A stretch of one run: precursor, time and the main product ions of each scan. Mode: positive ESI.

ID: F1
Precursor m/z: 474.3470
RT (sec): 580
# m/z,intensidade
134.9808,0.596
135.1157,0.151
136.9295,0.147
189.0460,0.167
209.0175,0.353
339.2878,0.886
340.2881,0.229
341.2943,0.151
379.2769,0.176
474.3453,1.000

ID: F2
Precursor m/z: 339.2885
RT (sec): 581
# m/z,intensidade
107.0860,0.580
133.1048,0.589
151.0041,0.580
159.0043,0.701
163.1491,0.813
191.1745,0.645
214.1164,0.570
297.1505,0.598
303.3744,0.710
339.2864,1.000

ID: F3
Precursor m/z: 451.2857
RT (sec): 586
# m/z,intensidade
113.0010,0.491
121.1023,0.066
135.1186,0.076
149.1338,0.048
169.0277,0.870
170.0301,0.070
187.0373,0.112
265.2534,0.052
339.2922,1.000
340.2951,0.203

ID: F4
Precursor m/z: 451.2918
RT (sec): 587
# m/z,intensidade
109.1038,0.047
113.0025,0.570
121.1036,0.058
135.1195,0.064
163.1507,0.041
169.0295,1.000
170.0338,0.058
187.0403,0.101
339.2971,0.861
340.2999,0.214

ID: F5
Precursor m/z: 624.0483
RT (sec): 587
# m/z,intensidade
393.9794,0.029
455.9969,0.028
476.0040,0.031
477.9994,0.048
540.0181,0.129
558.0293,0.036
622.0441,1.000
624.0480,0.027

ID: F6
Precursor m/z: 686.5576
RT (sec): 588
# m/z,intensidade
123.1206,0.022
247.0812,0.022
250.1832,0.178
385.1838,0.024
459.2910,0.021
459.3647,1.000
460.3659,0.387
461.3713,0.108
495.2566,0.025
583.2441,0.026

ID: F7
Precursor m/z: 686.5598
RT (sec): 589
# m/z,intensidade
106.0646,0.040
149.1377,0.035
184.0751,0.054
250.1813,0.177
354.8450,0.039
384.2804,0.036
392.1230,0.037
459.3656,1.000
460.3695,0.238
461.3732,0.067

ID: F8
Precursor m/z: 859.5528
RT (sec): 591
# m/z,intensidade
113.0002,0.239
169.0263,1.000
187.0385,0.119
339.2921,0.480
340.2942,0.111
409.2740,0.098
411.2950,0.113
433.2751,0.191
448.2515,0.115
559.2938,0.103

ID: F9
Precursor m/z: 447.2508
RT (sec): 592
# m/z,intensidade
113.0005,0.406
134.9829,0.138
135.1195,0.169
149.1306,0.119
169.0263,0.877
187.0334,0.127
339.2925,1.000
369.3053,0.365
444.3362,0.135
447.2510,0.252

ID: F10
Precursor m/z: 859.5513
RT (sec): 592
# m/z,intensidade
113.0008,0.164
169.0280,1.000
187.0373,0.114
297.2779,0.104
339.2903,0.752
340.2943,0.121
409.2693,0.102
433.2708,0.145
453.2421,0.091
559.2892,0.171

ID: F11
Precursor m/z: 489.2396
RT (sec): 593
# m/z,intensidade
118.9235,0.191
150.9510,0.292
168.9608,0.292
186.9719,0.345
242.9965,0.165
337.2210,0.163
413.3268,0.246
419.1931,0.210
475.2206,0.193
487.3680,1.000

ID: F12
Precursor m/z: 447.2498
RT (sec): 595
# m/z,intensidade
112.9999,0.516
168.9599,0.178
169.0275,1.000
209.0196,0.213
262.9408,0.228
313.2776,0.348
339.2937,0.950
369.3001,0.419
444.3408,0.197
447.2510,0.285

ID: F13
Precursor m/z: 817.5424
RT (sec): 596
# m/z,intensidade
112.9999,0.218
169.0269,1.000
221.2307,0.118
297.2809,0.148
298.2991,0.086
409.2725,0.260
515.2625,0.197
516.2761,0.164
518.2639,0.097
721.5120,0.099

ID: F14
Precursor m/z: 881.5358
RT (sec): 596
# m/z,intensidade
134.9822,0.055
169.0270,0.102
339.2951,0.084
431.2528,0.164
433.2746,0.065
471.2412,0.087
473.2671,1.000
473.3215,0.059
474.2714,0.220
475.2737,0.070

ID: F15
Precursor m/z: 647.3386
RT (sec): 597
# m/z,intensidade
163.9269,0.075
184.0719,0.757
184.1197,0.078
304.2621,0.141
309.1382,0.076
350.2596,0.102
351.2739,0.079
452.7678,0.088
527.3910,0.129
647.3380,1.000

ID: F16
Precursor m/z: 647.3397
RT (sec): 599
# m/z,intensidade
124.9969,0.057
166.0921,0.057
184.0715,0.433
185.0754,0.085
291.9378,0.046
304.2555,0.052
350.2644,0.073
395.2841,0.047
527.3917,0.072
647.3362,1.000

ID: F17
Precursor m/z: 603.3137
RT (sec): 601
# m/z,intensidade
110.1101,0.106
243.0051,0.099
261.9653,0.087
300.7660,0.090
301.1442,0.141
341.3142,0.149
345.6959,0.085
475.2076,0.123
484.3803,0.085
603.3148,1.000

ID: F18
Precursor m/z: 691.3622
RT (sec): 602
# m/z,intensidade
115.9401,0.087
155.0093,0.106
193.0701,0.080
221.2190,0.087
246.0170,0.095
321.2370,0.137
369.1691,0.125
410.1666,0.089
583.3063,0.103
691.3647,1.000

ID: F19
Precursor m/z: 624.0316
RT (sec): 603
# m/z,intensidade
393.9685,0.033
413.9773,0.021
415.9711,0.022
455.9869,0.026
475.9930,0.033
477.9890,0.052
540.0050,0.120
558.0159,0.048
622.0289,1.000
624.0343,0.021

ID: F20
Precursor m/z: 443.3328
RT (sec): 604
# m/z,intensidade
113.0001,0.082
119.0904,0.069
136.9301,0.069
195.0028,0.079
210.0378,0.069
217.9290,0.089
354.2449,0.073
408.2567,0.070
441.2327,0.137
443.3312,1.000

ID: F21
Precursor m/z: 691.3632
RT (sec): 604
# m/z,intensidade
113.0053,0.092
133.0933,0.091
155.0069,0.133
183.1071,0.093
321.2389,0.168
395.2408,0.111
498.0240,0.091
501.6013,0.097
511.5106,0.113
691.3643,1.000

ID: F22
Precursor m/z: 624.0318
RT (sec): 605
# m/z,intensidade
393.9690,0.033
413.9750,0.026
455.9870,0.024
475.9915,0.031
477.9892,0.048
540.0056,0.122
541.0075,0.022
558.0151,0.037
622.0294,1.000
624.0327,0.022

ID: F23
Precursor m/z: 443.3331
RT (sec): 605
# m/z,intensidade
169.0257,0.077
170.0296,0.063
172.0782,0.065
199.0539,0.063
297.2807,0.094
328.2898,0.078
357.2366,0.066
363.0306,0.078
408.9115,0.066
443.3334,1.000

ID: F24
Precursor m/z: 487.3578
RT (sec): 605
# m/z,intensidade
136.9211,0.089
150.9468,0.095
168.9592,0.150
186.9648,0.124
309.2747,0.071
337.0909,0.066
339.2366,0.065
382.9763,0.073
465.2344,0.066
487.3607,1.000

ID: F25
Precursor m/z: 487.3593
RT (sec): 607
# m/z,intensidade
137.9736,0.087
150.9480,0.101
186.9670,0.095
226.9498,0.089
242.0487,0.092
275.0847,0.087
415.1953,0.105
434.1959,0.096
458.2195,0.091
487.3578,1.000

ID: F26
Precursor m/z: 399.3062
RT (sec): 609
# m/z,intensidade
115.9619,0.092
117.9582,0.148
118.9572,0.086
126.9650,0.104
166.0090,0.092
193.0564,0.080
297.9736,0.079
375.9545,0.143
393.9637,0.083
399.3048,1.000

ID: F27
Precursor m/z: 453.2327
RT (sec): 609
# m/z,intensidade
97.1030,0.117
112.9993,0.647
156.9641,0.122
169.0249,1.000
187.0381,0.215
339.2886,0.685
340.2943,0.257
341.3003,0.380
342.3095,0.124
421.2100,0.162

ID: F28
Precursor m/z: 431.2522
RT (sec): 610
# m/z,intensidade
49.0470,0.123
94.9932,0.146
112.9992,1.000
134.9816,0.250
161.1294,0.136
169.0256,0.737
191.0051,0.302
234.9425,0.125
337.2737,0.356
431.2520,0.679

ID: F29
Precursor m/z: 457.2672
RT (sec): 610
# m/z,intensidade
113.0017,0.345
169.0234,0.176
191.0082,0.459
257.1140,0.124
291.1336,0.145
342.3059,0.167
365.3071,0.218
413.1310,0.140
426.2511,0.204
457.2647,1.000

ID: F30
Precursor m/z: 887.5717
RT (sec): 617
# m/z,intensidade
113.0008,0.136
169.0253,1.000
187.0373,0.181
341.3024,0.933
342.3081,0.203
435.2866,0.231
436.2887,0.109
457.2667,0.153
475.2784,0.236
476.2804,0.125

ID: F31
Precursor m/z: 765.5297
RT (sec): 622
# m/z,intensidade
150.9454,0.078
169.0305,0.073
208.1177,0.077
303.1857,0.093
321.1885,0.074
327.1976,0.079
444.2307,0.074
484.2270,0.101
497.2574,0.137
765.5275,1.000

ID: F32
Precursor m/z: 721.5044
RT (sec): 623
# m/z,intensidade
169.0228,0.049
282.9650,0.048
421.2031,0.062
477.2204,0.062
478.2238,0.071
491.2460,0.086
495.2365,0.053
497.2476,0.061
509.2530,0.062
721.5042,1.000

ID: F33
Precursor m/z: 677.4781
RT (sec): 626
# m/z,intensidade
155.0101,0.047
169.0269,0.054
171.1226,0.043
175.2267,0.043
210.1886,0.047
256.2573,0.043
283.2646,0.044
347.1953,0.054
424.1688,0.045
677.4785,1.000

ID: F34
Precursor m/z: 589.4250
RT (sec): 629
# m/z,intensidade
224.9407,0.030
224.9747,0.026
280.9807,0.045
284.9699,0.027
298.9727,0.031
415.1897,0.024
509.2185,0.026
527.2181,0.027
558.0097,0.058
589.4260,1.000

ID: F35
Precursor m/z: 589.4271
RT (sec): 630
# m/z,intensidade
184.9314,0.041
242.9641,0.035
258.9644,0.029
260.9674,0.029
262.9592,0.032
528.2111,0.034
558.0168,0.039
579.3190,0.029
587.4103,0.031
589.4258,1.000

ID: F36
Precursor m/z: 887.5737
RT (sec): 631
# m/z,intensidade
113.0000,0.140
169.0251,1.000
170.0254,0.088
187.0353,0.088
341.3027,0.488
342.3071,0.113
435.2810,0.344
436.2870,0.076
475.2758,0.108
477.2830,0.077

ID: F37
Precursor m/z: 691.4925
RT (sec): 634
# m/z,intensidade
184.0701,0.047
249.1321,0.044
257.1776,0.049
356.9014,0.045
415.9962,0.044
533.1334,0.046
571.5182,0.053
593.1603,0.067
621.4969,0.048
691.4931,1.000

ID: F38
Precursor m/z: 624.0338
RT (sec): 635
# m/z,intensidade
393.9688,0.032
413.9744,0.023
415.9712,0.023
455.9865,0.030
475.9921,0.030
477.9891,0.047
540.0045,0.136
558.0148,0.045
622.0292,1.000
624.0336,0.024

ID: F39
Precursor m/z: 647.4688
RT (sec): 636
# m/z,intensidade
184.0785,0.038
235.9642,0.029
244.9516,0.030
247.9914,0.029
286.0179,0.030
330.8756,0.035
447.2232,0.029
535.1107,0.030
569.1400,0.050
647.4687,1.000

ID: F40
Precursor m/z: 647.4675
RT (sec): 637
# m/z,intensidade
136.0772,0.020
184.0742,0.039
223.9651,0.021
330.8791,0.024
393.2948,0.021
419.0139,0.025
509.2482,0.024
591.1362,0.036
592.1526,0.028
647.4676,1.000

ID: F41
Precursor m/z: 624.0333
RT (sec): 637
# m/z,intensidade
393.9684,0.028
455.9861,0.021
475.9942,0.028
477.9878,0.048
540.0047,0.110
558.0146,0.035
622.0287,1.000

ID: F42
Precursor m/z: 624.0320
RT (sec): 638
# m/z,intensidade
393.9699,0.025
415.9709,0.020
455.9871,0.021
475.9910,0.026
477.9888,0.046
540.0051,0.121
558.0148,0.029
622.0292,1.000

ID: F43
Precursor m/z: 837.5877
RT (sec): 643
# m/z,intensidade
133.0822,0.102
242.9559,0.126
260.9623,0.143
341.3047,0.170
475.2766,0.117
491.2126,0.115
491.2453,0.141
509.2140,0.219
545.2236,0.119
837.5875,1.000

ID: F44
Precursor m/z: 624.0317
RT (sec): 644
# m/z,intensidade
393.9691,0.031
455.9861,0.022
475.9926,0.027
477.9876,0.055
540.0052,0.108
541.0084,0.021
558.0159,0.036
622.0287,1.000
624.0311,0.021

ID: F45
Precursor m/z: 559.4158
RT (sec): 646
# m/z,intensidade
168.9583,0.020
218.0758,0.017
261.9719,0.018
268.9683,0.024
280.1620,0.018
303.3745,0.020
354.0467,0.020
477.2153,0.020
525.3735,0.018
559.4167,1.000

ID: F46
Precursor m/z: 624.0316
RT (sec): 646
# m/z,intensidade
393.9691,0.035
415.9706,0.020
455.9865,0.027
475.9912,0.033
477.9873,0.049
540.0048,0.127
558.0156,0.040
622.0289,1.000
624.0330,0.024

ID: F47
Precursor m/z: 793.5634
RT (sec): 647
# m/z,intensidade
139.0239,0.043
150.9406,0.038
197.0957,0.038
284.1754,0.038
341.3028,0.061
448.2201,0.040
463.1942,0.057
497.2652,0.095
552.6170,0.040
793.5620,1.000

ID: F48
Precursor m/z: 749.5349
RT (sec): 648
# m/z,intensidade
104.0470,0.027
109.1071,0.024
133.0841,0.038
169.0263,0.027
373.7932,0.024
421.2034,0.025
477.2366,0.025
495.2374,0.028
575.7361,0.023
749.5349,1.000

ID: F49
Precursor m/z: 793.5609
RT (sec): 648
# m/z,intensidade
76.1003,0.079
117.0923,0.071
212.9893,0.070
278.2917,0.067
341.3073,0.060
358.8538,0.061
467.2670,0.071
480.3290,0.062
664.3930,0.085
793.5597,1.000

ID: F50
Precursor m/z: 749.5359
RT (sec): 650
# m/z,intensidade
164.9796,0.015
245.0700,0.017
301.1487,0.016
301.2847,0.018
320.1243,0.015
417.6762,0.018
421.2067,0.018
587.8660,0.016
632.6863,0.016
749.5363,1.000

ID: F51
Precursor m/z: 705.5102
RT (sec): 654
# m/z,intensidade
184.0733,0.023
269.1137,0.014
361.1996,0.017
373.2102,0.023
376.3203,0.020
377.3169,0.029
607.1500,0.012
633.3563,0.014
693.3684,0.012
705.5087,1.000

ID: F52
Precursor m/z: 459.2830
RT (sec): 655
# m/z,intensidade
134.9812,0.302
141.9002,0.161
169.0219,0.224
191.0084,0.312
275.2675,0.185
320.9749,0.169
354.1596,0.234
365.3010,0.198
457.2644,0.230
459.2796,1.000

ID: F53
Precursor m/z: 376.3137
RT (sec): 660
# m/z,intensidade
165.0176,0.067
185.0058,0.072
188.9973,0.090
203.0157,0.068
227.0355,0.073
234.0744,0.074
334.1630,0.140
335.1627,0.227
336.1643,0.088
376.3141,1.000

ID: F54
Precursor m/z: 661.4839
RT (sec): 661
# m/z,intensidade
133.1207,0.008
325.2107,0.006
337.1691,0.008
337.2154,0.009
339.1647,0.008
347.1756,0.006
357.1386,0.006
475.2864,0.006
658.1005,0.006
661.4834,1.000

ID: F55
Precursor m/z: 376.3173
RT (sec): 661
# m/z,intensidade
98.9838,0.098
140.9999,0.115
155.0100,0.122
171.0132,0.062
179.0892,0.065
194.0073,0.070
333.1476,0.070
334.1643,0.169
352.1728,0.073
376.3168,1.000

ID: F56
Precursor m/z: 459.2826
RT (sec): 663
# m/z,intensidade
134.9782,0.305
169.0232,0.153
185.0541,0.150
185.2327,0.164
191.0069,0.155
241.8909,0.153
337.2057,0.168
365.2956,0.181
456.8969,0.150
459.2853,1.000

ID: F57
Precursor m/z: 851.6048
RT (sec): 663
# m/z,intensidade
159.1171,0.020
233.1694,0.024
258.2580,0.030
279.2144,0.019
310.8041,0.019
475.2784,0.025
497.2699,0.020
653.9973,0.021
766.9191,0.020
851.6043,1.000

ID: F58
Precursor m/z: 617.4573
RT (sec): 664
# m/z,intensidade
331.9556,0.023
393.9687,0.054
416.9591,0.028
455.9835,0.023
475.9938,0.052
477.9850,0.058
481.2608,0.026
540.0048,0.122
558.0153,0.037
617.4578,1.000

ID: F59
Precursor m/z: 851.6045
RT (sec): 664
# m/z,intensidade
120.0816,0.037
284.1720,0.029
382.3269,0.028
403.8586,0.027
511.3892,0.025
627.7316,0.025
675.7543,0.024
718.4272,0.028
849.7128,0.027
851.6031,1.000

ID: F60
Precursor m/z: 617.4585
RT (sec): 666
# m/z,intensidade
373.9608,0.014
393.9688,0.020
411.9728,0.018
413.9738,0.021
415.9664,0.027
455.9861,0.026
477.9857,0.033
540.0055,0.065
558.0157,0.021
617.4585,1.000

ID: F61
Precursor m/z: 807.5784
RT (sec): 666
# m/z,intensidade
258.2509,0.018
268.1300,0.019
476.2636,0.018
481.2646,0.039
493.2513,0.021
552.3038,0.020
639.1076,0.019
650.1904,0.022
804.6899,0.020
807.5787,1.000

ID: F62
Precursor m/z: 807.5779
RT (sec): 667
# m/z,intensidade
184.0750,0.014
329.2072,0.012
405.0258,0.011
475.2509,0.020
476.2452,0.016
479.2531,0.011
481.2635,0.031
493.2527,0.027
641.3658,0.011
807.5782,1.000

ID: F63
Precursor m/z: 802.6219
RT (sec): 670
# m/z,intensidade
117.0889,0.931
127.1440,0.463
177.1103,0.516
184.0726,1.000
214.2240,0.441
221.1362,0.851
257.2487,0.835
301.2730,0.526
475.2572,0.511
535.4173,0.473

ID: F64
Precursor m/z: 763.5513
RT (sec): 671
# m/z,intensidade
136.0726,0.013
184.0712,0.025
240.9521,0.014
406.8162,0.013
481.2514,0.018
495.2820,0.015
562.7045,0.014
633.0719,0.014
666.3162,0.015
763.5515,1.000

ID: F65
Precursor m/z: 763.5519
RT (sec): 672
# m/z,intensidade
184.0723,0.012
202.9401,0.008
257.9689,0.008
267.1773,0.008
284.1218,0.008
481.2717,0.012
761.0079,0.009
761.3535,0.008
761.5235,0.013
763.5529,1.000

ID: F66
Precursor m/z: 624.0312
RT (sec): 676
# m/z,intensidade
331.9521,0.025
393.9682,0.028
455.9861,0.023
475.9915,0.029
477.9874,0.052
540.0045,0.113
558.0165,0.037
622.0289,1.000
624.0314,0.027

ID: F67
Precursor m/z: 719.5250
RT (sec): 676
# m/z,intensidade
171.1122,0.020
184.0756,0.020
243.0733,0.019
279.1480,0.018
325.9442,0.017
346.9093,0.015
504.4366,0.017
540.3127,0.016
686.1178,0.015
719.5258,1.000

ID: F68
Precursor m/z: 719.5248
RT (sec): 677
# m/z,intensidade
142.9963,0.011
177.1024,0.011
184.0708,0.016
302.2709,0.010
347.0313,0.011
351.2208,0.011
360.1715,0.011
365.1730,0.016
550.3201,0.011
719.5248,1.000

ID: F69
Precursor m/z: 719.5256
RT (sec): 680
# m/z,intensidade
193.1473,0.005
258.2514,0.006
269.1007,0.005
387.0714,0.006
717.4213,0.007
719.5249,1.000

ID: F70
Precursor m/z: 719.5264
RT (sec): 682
# m/z,intensidade
94.9176,0.006
169.0409,0.005
184.0756,0.007
185.0095,0.005
302.2709,0.006
340.8052,0.007
363.2886,0.011
519.2589,0.005
707.0811,0.006
719.5250,1.000

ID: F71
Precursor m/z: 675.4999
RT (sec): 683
# m/z,intensidade
155.9859,0.018
184.0733,0.041
308.7575,0.013
335.1486,0.015
337.0544,0.014
351.2581,0.015
363.2832,0.017
513.1572,0.015
636.9286,0.015
675.4990,1.000

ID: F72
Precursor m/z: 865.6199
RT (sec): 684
# m/z,intensidade
173.1306,0.014
244.8430,0.019
331.1798,0.023
349.1825,0.027
373.2349,0.019
401.2703,0.016
459.2777,0.015
769.1284,0.015
862.6831,0.021
865.6176,1.000

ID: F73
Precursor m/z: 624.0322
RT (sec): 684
# m/z,intensidade
393.9700,0.031
413.9767,0.023
455.9850,0.023
475.9931,0.032
477.9873,0.053
540.0048,0.120
558.0148,0.038
622.0288,1.000
624.0316,0.022

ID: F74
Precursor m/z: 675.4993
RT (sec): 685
# m/z,intensidade
268.8173,0.006
284.8157,0.007
331.1758,0.006
336.0116,0.007
434.7732,0.007
451.3100,0.006
464.3242,0.006
481.3448,0.006
578.4868,0.008
675.4999,1.000

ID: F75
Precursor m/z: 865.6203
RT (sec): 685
# m/z,intensidade
133.0864,0.010
147.9880,0.010
289.9883,0.009
313.1688,0.010
389.3628,0.010
417.9283,0.009
483.1694,0.011
859.5275,0.010
861.0838,0.010
865.6197,1.000

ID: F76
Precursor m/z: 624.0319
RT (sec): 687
# m/z,intensidade
393.9688,0.033
455.9849,0.020
475.9920,0.023
477.9881,0.044
540.0046,0.118
558.0155,0.041
622.0291,1.000
624.0309,0.028

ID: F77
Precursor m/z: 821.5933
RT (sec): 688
# m/z,intensidade
184.0747,0.020
258.1061,0.023
268.9672,0.027
302.2779,0.024
331.1902,0.020
397.3023,0.019
444.1682,0.021
710.7067,0.023
817.6378,0.022
821.5942,1.000

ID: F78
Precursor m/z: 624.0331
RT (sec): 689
# m/z,intensidade
393.9693,0.043
413.9742,0.023
415.9722,0.020
455.9869,0.041
475.9910,0.044
477.9889,0.070
540.0039,0.145
558.0147,0.039
622.0286,1.000
624.0324,0.035

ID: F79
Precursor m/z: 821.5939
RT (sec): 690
# m/z,intensidade
275.1111,0.011
429.1039,0.011
440.2933,0.011
459.2809,0.012
528.8097,0.013
645.3743,0.011
676.5245,0.012
798.3029,0.011
814.5256,0.012
821.5932,1.000

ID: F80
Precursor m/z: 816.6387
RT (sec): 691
# m/z,intensidade
117.0888,0.727
133.0850,0.621
169.1927,0.588
175.0915,0.395
177.1134,0.770
184.0725,1.000
213.2196,0.459
257.2471,0.983
265.1561,0.405
301.2737,0.593

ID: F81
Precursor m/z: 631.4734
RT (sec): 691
# m/z,intensidade
183.0237,0.014
212.0534,0.016
301.1316,0.017
321.2387,0.024
327.2257,0.019
345.2342,0.019
349.1817,0.013
354.1962,0.022
589.1973,0.014
631.4737,1.000

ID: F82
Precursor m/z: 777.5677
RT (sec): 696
# m/z,intensidade
184.0735,0.023
257.2438,0.015
282.9572,0.014
284.9666,0.015
286.9878,0.014
288.9834,0.015
300.9962,0.028
497.2632,0.014
751.6224,0.013
777.5685,1.000

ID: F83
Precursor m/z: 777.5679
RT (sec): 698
# m/z,intensidade
177.1080,0.008
184.0699,0.008
187.1070,0.007
242.9559,0.011
257.2481,0.008
285.0509,0.007
286.9798,0.007
406.3435,0.007
762.2155,0.007
777.5686,1.000

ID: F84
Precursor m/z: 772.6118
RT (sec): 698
# m/z,intensidade
117.0906,0.802
133.0878,0.882
169.1944,1.000
175.1307,0.756
177.1120,0.736
213.2222,1.000
214.2243,0.490
221.1415,0.613
257.2478,0.590
301.2733,0.739

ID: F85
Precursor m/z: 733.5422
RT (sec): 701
# m/z,intensidade
145.0504,0.026
184.0730,0.070
403.3719,0.029
426.8180,0.025
435.8380,0.025
548.8344,0.030
571.6235,0.028
605.0225,0.029
654.6084,0.032
733.5424,1.000

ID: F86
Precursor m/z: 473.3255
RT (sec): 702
# m/z,intensidade
157.0803,0.120
175.0927,0.107
194.9752,0.107
238.0638,0.120
251.0469,0.376
307.1079,0.420
333.1861,0.145
363.1696,0.286
385.2479,0.144
473.3245,1.000

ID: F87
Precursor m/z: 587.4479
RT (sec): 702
# m/z,intensidade
125.9947,0.009
126.9716,0.011
301.1576,0.009
316.2246,0.010
433.9891,0.010
449.2524,0.009
475.9978,0.010
509.0504,0.008
558.0141,0.023
587.4470,1.000

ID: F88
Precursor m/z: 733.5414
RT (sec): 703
# m/z,intensidade
156.9682,0.010
184.0710,0.023
285.1414,0.010
308.8941,0.010
388.8299,0.012
549.1091,0.010
712.8923,0.011
726.3348,0.010
728.9085,0.011
733.5410,1.000

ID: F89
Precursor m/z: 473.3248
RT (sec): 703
# m/z,intensidade
110.1042,0.108
124.9993,0.111
251.0450,0.344
252.0420,0.154
307.1096,0.237
333.1931,0.210
363.1693,0.389
386.2590,0.110
470.3175,0.188
473.3263,1.000

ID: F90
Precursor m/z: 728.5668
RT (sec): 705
# m/z,intensidade
113.1282,0.319
117.0858,0.335
131.1037,0.313
169.1926,0.524
177.1069,0.706
213.2161,0.665
257.2399,1.000
258.2451,0.322
301.2643,0.449
728.5631,0.427

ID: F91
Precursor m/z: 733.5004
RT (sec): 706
# m/z,intensidade
101.0643,0.008
184.0572,0.005
211.1886,0.005
551.8903,0.005
656.1996,0.006
733.4991,1.000

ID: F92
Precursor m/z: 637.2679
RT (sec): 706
# m/z,intensidade
147.1078,0.156
239.0317,0.099
337.0036,0.334
393.0630,0.496
469.0889,0.122
525.1489,0.471
526.1522,0.126
581.2088,1.000
582.2111,0.280
637.2668,0.383

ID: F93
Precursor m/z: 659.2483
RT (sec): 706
# m/z,intensidade
179.1060,0.020
231.9653,0.020
247.0645,0.020
252.9099,0.021
274.9046,0.020
332.2338,0.022
567.4073,0.021
581.2114,0.025
639.2745,0.030
659.2487,1.000

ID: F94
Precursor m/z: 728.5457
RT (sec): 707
# m/z,intensidade
97.0969,0.274
127.1407,0.341
133.0776,0.284
169.1852,0.627
177.1002,1.000
213.2104,0.370
235.1372,0.269
257.2305,0.867
258.2357,0.415
728.5411,0.358

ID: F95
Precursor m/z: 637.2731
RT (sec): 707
# m/z,intensidade
147.1086,0.139
337.0067,0.410
393.0666,0.323
394.0703,0.094
469.0961,0.099
525.1532,0.315
526.1583,0.101
581.2138,1.000
582.2161,0.291
637.2719,0.295

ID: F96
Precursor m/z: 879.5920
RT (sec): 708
# m/z,intensidade
127.1380,0.012
167.1415,0.012
170.1875,0.012
254.1084,0.012
291.9038,0.011
401.3271,0.012
468.2469,0.013
642.1163,0.011
871.3927,0.014
879.5951,1.000

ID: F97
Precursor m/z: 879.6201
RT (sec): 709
# m/z,intensidade
129.0881,0.013
153.0850,0.010
159.0945,0.011
284.8279,0.012
351.2413,0.015
393.7184,0.012
433.0133,0.010
535.3485,0.012
570.6398,0.011
879.6204,1.000

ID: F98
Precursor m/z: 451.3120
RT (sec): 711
# m/z,intensidade
113.0007,0.446
116.9762,0.283
169.0303,0.375
177.1107,0.347
197.0121,0.287
314.9920,0.283
341.3011,0.546
342.3142,0.279
449.3150,0.303
451.3101,1.000

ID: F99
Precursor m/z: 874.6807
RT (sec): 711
# m/z,intensidade
111.1179,0.336
117.0927,0.369
133.0847,0.326
169.1957,0.565
177.1083,0.472
178.1214,0.250
213.2216,0.528
221.1322,0.371
257.2470,1.000
301.2723,0.344

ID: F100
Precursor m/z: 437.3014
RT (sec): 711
# m/z,intensidade
112.9989,1.000
132.0633,0.096
169.0246,0.742
173.1150,0.136
177.1158,0.101
191.0290,0.098
200.9994,0.151
266.2834,0.191
313.1602,0.111
399.2672,0.130

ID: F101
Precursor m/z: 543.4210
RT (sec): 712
# m/z,intensidade
131.1308,0.020
175.1346,0.017
177.1184,0.016
194.9445,0.017
210.9254,0.017
329.1965,0.021
338.1983,0.017
421.2386,0.017
462.0185,0.018
543.4211,1.000

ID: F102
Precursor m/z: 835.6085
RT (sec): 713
# m/z,intensidade
138.0623,0.020
257.2460,0.021
311.8740,0.022
333.0269,0.021
395.1539,0.021
445.8834,0.022
519.2542,0.023
648.6305,0.024
720.4641,0.020
835.6073,1.000

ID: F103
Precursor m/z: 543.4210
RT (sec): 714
# m/z,intensidade
116.9891,0.012
263.1604,0.013
289.1612,0.017
333.1829,0.015
378.2281,0.012
385.2515,0.012
396.7660,0.012
416.0370,0.013
471.9885,0.013
543.4215,1.000

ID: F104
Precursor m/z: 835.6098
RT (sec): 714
# m/z,intensidade
117.0945,0.013
131.0716,0.015
175.1294,0.015
177.1078,0.014
255.1100,0.018
258.2517,0.013
686.4357,0.014
747.8937,0.016
833.2052,0.013
835.6085,1.000

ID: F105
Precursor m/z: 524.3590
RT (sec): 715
# m/z,intensidade
133.0856,0.147
215.0337,0.083
269.1923,0.093
289.1587,0.115
333.1882,0.082
377.2128,0.093
378.2144,0.093
385.2622,0.101
389.2632,0.108
524.3584,1.000

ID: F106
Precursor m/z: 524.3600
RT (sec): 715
# m/z,intensidade
177.1133,0.052
289.1625,0.074
333.1860,0.113
339.1125,0.064
339.2260,0.053
341.3009,0.064
377.2112,0.099
399.2625,0.061
517.0647,0.054
524.3579,1.000

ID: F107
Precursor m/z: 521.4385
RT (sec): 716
# m/z,intensidade
157.1053,0.589
184.0713,0.754
195.1862,0.597
200.9940,0.649
233.0757,0.567
272.1947,0.567
377.2174,1.000
413.1114,0.537
433.2406,0.731
519.2608,0.597

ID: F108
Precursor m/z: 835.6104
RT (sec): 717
# m/z,intensidade
133.0866,0.005
184.0718,0.011
213.2184,0.008
224.9572,0.005
302.2729,0.014
434.2171,0.007
510.5901,0.006
668.7769,0.008
833.2806,0.006
835.6102,1.000

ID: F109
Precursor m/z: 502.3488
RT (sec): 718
# m/z,intensidade
117.0872,0.097
143.9632,0.102
144.0753,0.105
208.8845,0.086
265.7985,0.095
289.1614,0.174
333.1869,0.282
499.3945,0.201
500.4005,0.214
502.3468,1.000

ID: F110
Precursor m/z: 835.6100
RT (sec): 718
# m/z,intensidade
129.0744,0.007
164.9160,0.007
213.2210,0.008
214.2242,0.010
347.1947,0.008
349.0416,0.008
355.1960,0.008
402.7651,0.009
674.8250,0.008
835.6099,1.000

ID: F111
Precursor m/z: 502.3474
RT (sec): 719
# m/z,intensidade
302.2781,0.091
329.8822,0.101
333.1882,0.241
369.3388,0.119
389.2493,0.125
439.8433,0.091
447.3203,0.113
499.3968,0.480
500.3978,0.223
502.3458,1.000

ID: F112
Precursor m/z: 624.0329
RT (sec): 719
# m/z,intensidade
331.9521,0.027
393.9700,0.027
413.9747,0.023
455.9872,0.028
475.9951,0.026
477.9883,0.052
540.0055,0.122
558.0150,0.050
622.0295,1.000
624.0303,0.031

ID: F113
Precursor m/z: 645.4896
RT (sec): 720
# m/z,intensidade
115.9637,0.029
129.9702,0.016
143.9869,0.015
175.1347,0.015
215.9295,0.019
236.9424,0.026
301.1456,0.018
388.1950,0.016
405.8626,0.018
645.4893,1.000

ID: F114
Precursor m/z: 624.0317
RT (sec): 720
# m/z,intensidade
393.9692,0.027
455.9867,0.025
475.9911,0.024
477.9878,0.051
540.0054,0.131
558.0148,0.035
622.0288,1.000
624.0317,0.029

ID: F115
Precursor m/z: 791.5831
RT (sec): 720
# m/z,intensidade
184.0731,0.066
195.1500,0.021
350.2607,0.018
467.9895,0.018
509.8801,0.017
534.5758,0.018
538.9969,0.016
597.8513,0.016
639.3643,0.017
791.5832,1.000

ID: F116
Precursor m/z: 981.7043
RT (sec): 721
# m/z,intensidade
117.0881,0.057
200.1408,0.038
335.1851,0.035
405.9187,0.039
472.3859,0.041
536.4249,0.035
578.8552,0.041
681.9902,0.035
978.0975,0.037
981.7034,1.000

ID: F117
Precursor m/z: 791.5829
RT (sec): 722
# m/z,intensidade
133.0911,0.010
175.0058,0.013
184.0724,0.041
185.1436,0.010
345.2935,0.009
385.8247,0.011
462.2067,0.010
675.0831,0.010
788.3488,0.010
791.5843,1.000

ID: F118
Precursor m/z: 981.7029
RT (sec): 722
# m/z,intensidade
119.0123,0.031
121.0638,0.031
395.3556,0.039
411.7505,0.038
503.3392,0.036
607.3467,0.037
641.6180,0.029
927.0042,0.029
967.9412,0.031
981.7023,1.000

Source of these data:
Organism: Homo sapiens
Mass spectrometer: maXis
Material: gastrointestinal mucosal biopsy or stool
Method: aqueous extract, maXis
Data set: Human dataset
MassIVE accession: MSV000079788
